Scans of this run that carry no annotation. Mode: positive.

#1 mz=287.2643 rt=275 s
strong (>30%): 226.215
medium (5-30%): 270.242 227.218

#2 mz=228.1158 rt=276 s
strong (>30%): 228.119
medium (5-30%): 188.177 174.972 159.144 156.965 133.094
weak (<5%): 164.155 135.124

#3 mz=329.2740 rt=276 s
strong (>30%): 311.268 226.217
medium (5-30%): 327.191 314.203 312.281 311.169 297.124 268.229 243.175 237.045 227.216 227.191 171.134 91.054

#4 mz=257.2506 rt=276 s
strong (>30%): 226.215
medium (5-30%): 240.238 240.179 239.166 227.217 212.124 197.023 139.113

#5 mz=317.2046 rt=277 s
strong (>30%): 317.209 147.080
medium (5-30%): 315.247 315.179 315.116 304.262 301.211 300.207 299.200 277.140 273.243 271.213 269.164 261.146 257.180 244.146 230.208 229.192 228.138 226.221 220.140 216.138 211.201 209.111 205.093 203.106 189.133 169.098 165.065 121.101 119.045
weak (<5%): 215.177

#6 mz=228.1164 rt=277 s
strong (>30%): 207.132 182.980 109.103 101.939 77.040

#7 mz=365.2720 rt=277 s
strong (>30%): 365.276
medium (5-30%): 308.271 307.268 262.214 240.232
weak (<5%): 363.283 363.234 362.773 349.260 349.207 343.108 321.201 317.207 317.168 307.152 303.246 281.153 273.183 271.007 263.219 255.180 247.181 241.236 229.156 226.208 220.165 201.124 195.120 191.118 181.082 159.081 127.057 126.054 123.062

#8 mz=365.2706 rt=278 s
strong (>30%): 307.273 262.214 240.225 126.052
medium (5-30%): 349.240 349.191 348.181 345.061 337.204 333.211 308.276 300.175 275.159 263.220 262.184 243.137 243.105 241.228 232.064 232.029 229.130 217.155 196.028 183.169 151.091 121.102

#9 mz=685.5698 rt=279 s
strong (>30%): 685.576 343.291 240.229
medium (5-30%): 679.407 652.830 651.104 623.268 622.781 595.303 558.313 545.261 542.026 477.179 475.169 467.288 458.156 429.114 419.226 413.158 412.115 383.233 370.107 365.274 351.216 344.303 343.335 337.214 335.126 331.196 241.077 237.116 193.053 179.091 173.082 149.024 103.047

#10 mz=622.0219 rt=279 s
strong (>30%): 622.030
medium (5-30%): 620.276 619.409 477.986 455.989 429.106 331.977 228.908 206.141 193.051
weak (<5%): 613.350 592.798 540.029 539.993 525.289 419.198 418.144 415.220 401.275 393.980 389.348 381.230 363.191 333.156 292.930 289.940 275.913 274.931 238.078 237.072 209.151 192.073 177.110 176.069 159.138 133.087

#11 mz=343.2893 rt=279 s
strong (>30%): 240.231
medium (5-30%): 343.292 241.235 226.216

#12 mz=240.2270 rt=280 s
strong (>30%): 240.231
medium (5-30%): 198.216 195.134 183.161 172.951 163.148 161.128 114.933 87.079

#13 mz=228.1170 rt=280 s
strong (>30%): 228.119
medium (5-30%): 211.120 194.038 171.114 145.954 98.101
weak (<5%): 210.146 94.065

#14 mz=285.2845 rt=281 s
strong (>30%): 285.288 240.230
medium (5-30%): 241.233

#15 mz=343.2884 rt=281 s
strong (>30%): 240.231 226.216
medium (5-30%): 241.237

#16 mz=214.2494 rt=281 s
strong (>30%): 214.252
medium (5-30%): 172.956 131.929
weak (<5%): 179.042

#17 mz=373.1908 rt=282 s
strong (>30%): 371.263 371.185 344.307 319.233 314.179 285.109 284.204 271.201 228.129 212.988 196.152 149.098
medium (5-30%): 350.122 299.231 290.902

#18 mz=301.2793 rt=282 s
strong (>30%): 301.284 240.231
medium (5-30%): 241.237

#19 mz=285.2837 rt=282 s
strong (>30%): 240.231
medium (5-30%): 245.077 241.235 227.143 86.095
weak (<5%): 258.175 243.162 226.210 201.826 199.052 183.171

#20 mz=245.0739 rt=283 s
strong (>30%): 239.111 198.218 154.965

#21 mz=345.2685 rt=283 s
strong (>30%): 345.273 240.231 226.215
medium (5-30%): 343.304 241.239 227.217
weak (<5%): 271.026 245.062 179.105 96.086

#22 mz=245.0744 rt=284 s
strong (>30%): 245.077
medium (5-30%): 178.081 165.160
weak (<5%): 239.111 228.274 227.189 199.226 198.216 155.083 109.101

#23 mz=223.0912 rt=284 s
strong (>30%): 177.053 149.026
medium (5-30%): 208.086 180.132 178.058 150.028 149.088 137.960

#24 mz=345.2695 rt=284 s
strong (>30%): 345.273 240.230 227.218 226.216
medium (5-30%): 343.295 329.177 327.162 313.198 311.113 310.211 282.087 264.227 241.234 225.161 185.136 155.072 146.077 143.069 135.116
weak (<5%): 343.339 285.185

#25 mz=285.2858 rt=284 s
strong (>30%): 285.284 240.230
medium (5-30%): 267.101 241.235 239.151 228.124 228.080 226.206 225.163 181.161 131.010
weak (<5%): 267.196 246.087

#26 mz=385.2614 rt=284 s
strong (>30%): 227.202 226.215
medium (5-30%): 385.262 383.284 383.236 360.072 342.164 326.865 291.188 284.270 269.154 268.122 251.105 248.045 225.032 177.110 133.117
weak (<5%): 230.759

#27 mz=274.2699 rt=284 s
strong (>30%): 274.270
medium (5-30%): 221.186 215.117 212.238 211.930 197.128 145.067 107.075 105.056 82.022
weak (<5%): 229.161

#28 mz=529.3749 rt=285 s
strong (>30%): 529.380 512.382 487.114 437.254 432.384 401.014 281.100 140.139 137.097 123.116 89.060
medium (5-30%): 527.408 527.371 527.246 526.119 513.300 509.379 484.223 483.389 482.378 469.096 448.384 440.973 413.250 413.193 360.712 349.182 346.191 313.070 279.156 273.116 263.158 230.231 206.054 182.038 166.044

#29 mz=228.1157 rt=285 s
strong (>30%): 209.159 204.965 187.122 186.959 170.128 163.078

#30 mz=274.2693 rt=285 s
strong (>30%): 274.273
medium (5-30%): 216.133 213.241 212.236
weak (<5%): 256.263 239.226 231.168 212.840 212.146 193.199 188.975 174.128 172.088 106.085 95.085 82.027

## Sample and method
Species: Homo sapiens
Acquired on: maXis
Preparation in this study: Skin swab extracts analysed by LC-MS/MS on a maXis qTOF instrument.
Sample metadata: material: skin swab extract
Title: skin swabs
